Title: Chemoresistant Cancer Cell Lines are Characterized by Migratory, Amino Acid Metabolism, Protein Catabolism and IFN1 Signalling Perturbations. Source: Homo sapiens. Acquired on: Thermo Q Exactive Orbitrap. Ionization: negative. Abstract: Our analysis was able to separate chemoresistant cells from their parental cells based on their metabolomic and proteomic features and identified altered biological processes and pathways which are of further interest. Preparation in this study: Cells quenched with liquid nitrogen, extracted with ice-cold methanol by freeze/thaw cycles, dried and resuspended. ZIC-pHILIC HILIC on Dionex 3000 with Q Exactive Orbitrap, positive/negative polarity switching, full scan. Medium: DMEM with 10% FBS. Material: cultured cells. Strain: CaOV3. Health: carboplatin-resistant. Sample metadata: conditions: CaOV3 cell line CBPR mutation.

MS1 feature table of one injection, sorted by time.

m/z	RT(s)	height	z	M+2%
992.686	946	1.6e6	-	-
683.438	946	1.4e6	-	-
950.688	946	1.1e6	-	-
234.981	946	8.3e5	-	-
548.825	946	8.2e5	-	-
516.351	946	8.1e5	-	-
369.935	946	7.6e5	-	-
686.779	946	7.5e5	-	-
622.316	946	7.0e5	-	-
300.952	946	6.9e5	-	-
527.341	946	6.4e5	-	-
442.890	946	6.2e5	-	-
140.984	946	5.6e5	-	-
183.984	947	2.7e6	-	-
311.930	947	1.3e6	-	-
161.045	947	1.2e6	-	-
442.397	947	8.9e5	-	-
463.870	947	8.1e5	-	-
118.051	947	5.7e5	-	-
246.942	948	2.8e6	-	-
601.805	948	2.3e6	-	-
672.823	948	1.5e6	-	-
256.926	948	1.5e6	-	-
209.999	948	1.4e6	-	-
714.815	948	1.2e6	-	-
687.298	948	1.1e6	-	-
150.962	948	9.2e5	-	-
579.361	948	9.0e5	-	-
792.248	948	8.0e5	-	-
294.937	948	7.5e5	-	-
180.813	948	7.4e5	-	-
484.388	948	7.3e5	-	-
634.315	948	7.1e5	-	-
676.305	948	7.0e5	-	-
685.325	948	6.3e5	-	-
231.059	948	6.3e5	-	-
163.994	948	6.0e5	-	-
485.351	948	5.9e5	-	-
380.890	948	5.5e5	-	-
369.406	949	3.8e6	-	-
443.910	949	3.0e6	-	-
674.795	949	2.5e6	-	-
495.841	949	2.3e6	-	-
527.891	949	2.1e6	-	-
505.910	949	1.8e6	-	-
190.955	949	1.6e6	-	-
780.759	949	1.6e6	-	-
315.963	949	1.6e6	-	-
970.685	949	1.4e6	-	-
207.953	949	1.2e6	-	-
866.715	949	1.1e6	-	-
740.277	949	1.1e6	-	-
390.378	949	1.1e6	-	-
411.397	949	1.0e6	-	-
664.307	949	9.9e5	-	-
1003.668	949	8.7e5	-	-
633.855	949	8.4e5	-	-
231.981	950	3.9e6	-	-
337.945	950	3.7e6	-	-
1098.651	950	3.1e6	1	-
421.927	950	2.8e6	-	-
791.739	950	2.4e6	-	-
442.861	950	2.3e6	-	-
377.937	950	2.0e6	-	-
422.388	950	1.9e6	-	-
126.017	950	1.7e6	-	-
897.705	950	1.6e6	-	-
485.853	950	1.5e6	-	-
560.315	950	1.2e6	-	-
1116.635	950	1.2e6	-	-
686.280	950	1.1e6	-	-
537.370	950	1.0e6	-	-
526.379	950	8.9e5	-	-
703.822	950	8.4e5	-	-
580.817	950	8.2e5	-	-
803.744	950	7.9e5	-	-
144.028	950	4.1e6	-	-
166.009	950	3.0e6	-	-
420.878	950	2.9e6	-	-
610.823	950	2.9e6	-	-
549.873	950	1.9e6	-	-
826.728	950	1.3e6	-	-
202.952	950	1.2e6	-	-
453.388	950	1.1e6	-	-
483.929	950	1.0e6	-	-
146.979	950	9.7e5	-	-
337.396	950	9.3e5	-	-
729.289	950	8.8e5	-	-
483.899	950	8.2e5	-	-
145.062	950	7.1e5	-	-
168.961	950	6.7e5	-	-
772.243	950	6.3e5	-	-
103.412	950	5.5e5	-	-
738.758	951	3.8e6	-	-
271.974	951	3.4e6	-	-
1036.651	951	3.1e6	-	-
557.840	951	2.9e6	-	-
663.805	951	2.2e6	-	-
599.832	951	2.0e6	-	-
190.943	951	1.8e6	-	-
178.815	951	1.8e6	-	-
630.832	951	1.5e6	-	-
399.945	951	1.4e6	-	-
725.804	951	1.1e6	-	-
362.891	951	8.1e5	-	-
548.362	951	6.2e5	-	-
228.975	951	5.7e5	-	-
537.832	952	3.2e6	-	-
822.751	952	9.9e5	-	-
314.917	952	9.8e5	-	-
211.999	952	9.7e5	-	-
1015.672	952	8.4e5	-	-
904.759	952	6.5e5	-	-
453.849	953	4.5e6	-	-
694.806	953	2.2e6	-	-
652.816	953	1.9e6	-	-
124.001	953	1.8e6	-	-
409.886	953	1.7e6	-	-
749.759	953	1.6e6	-	-
760.750	953	1.6e6	-	-
400.406	953	1.1e6	-	-
432.369	953	9.7e5	-	-
851.775	953	7.6e5	-	-
229.935	954	4.5e6	-	-
335.899	954	4.3e6	-	-
632.794	954	4.0e6	-	-
844.725	954	2.7e6	-	-
683.816	954	1.9e6	-	-
451.877	954	1.6e6	-	-
614.800	954	1.6e6	-	-
747.788	954	1.6e6	-	-
833.740	954	1.6e6	-	-
313.917	954	1.5e6	-	-
931.691	954	1.4e6	1	-
727.778	954	1.4e6	-	-
633.297	954	1.2e6	-	-
866.715	954	1.2e6	-	-
853.752	954	1.1e6	-	-
527.342	954	9.3e5	-	-
323.905	954	8.8e5	-	-
268.909	954	5.9e5	-	-
526.839	955	4.4e6	-	-
190.018	955	2.9e6	-	-
230.936	955	2.7e6	-	-
112.040	955	2.3e6	-	-
588.841	955	1.5e6	-	-
535.859	955	9.5e5	-	-
875.733	955	9.4e5	-	-
661.833	955	7.6e5	-	-
129.055	955	6.2e5	-	-
146.046	955	5.7e5	-	-
515.850	956	4.0e6	-	-
504.859	956	2.7e6	-	-
325.904	956	2.5e6	-	-
493.868	956	1.9e6	-	-
877.705	956	1.6e6	-	-
580.316	956	1.2e6	-	-
613.297	956	1.2e6	-	-
123.971	956	8.4e5	-	-
143.991	956	7.0e5	-	-
454.352	956	6.1e5	-	-
295.405	957	2.6e6	-	-
769.768	957	1.3e6	-	-
666.279	957	1.2e6	2	-
710.119	957	8.2e5	-	-
368.383	958	4.4e6	2	-
441.863	958	2.1e6	-	-
91.639	958	1.2e6	-	-
164.964	958	1.1e6	-	-
208.954	958	9.8e5	-	-
702.790	958	7.7e5	-	-
269.928	958	5.9e5	-	-
736.796	959	2.0e6	-	-
705.795	959	1.9e6	-	-
100.001	959	1.8e6	-	-
145.978	959	1.3e6	-	-
855.723	959	1.3e6	-	-
809.787	959	1.2e6	-	-
789.779	959	1.2e6	-	-
983.670	959	1.1e6	-	-
441.890	959	9.2e5	-	-
102.990	959	8.8e5	-	-
655.289	959	7.8e5	-	-
862.774	959	7.6e5	-	-
622.316	959	7.2e5	-	-
103.412	959	5.9e5	-	-
792.244	959	5.6e5	-	-
654.787	960	3.8e6	-	-
96.988	960	2.1e6	-	-
303.908	960	1.9e6	-	-
643.795	960	1.6e6	-	-
800.770	960	1.6e6	-	-
185.971	960	1.3e6	-	-
798.796	960	1.1e6	-	-
754.080	960	8.8e5	-	-
189.942	960	3.1e6	-	-
771.740	960	2.6e6	-	-
641.823	960	1.8e6	-	-
707.769	960	1.6e6	-	-
939.706	960	1.2e6	-	-
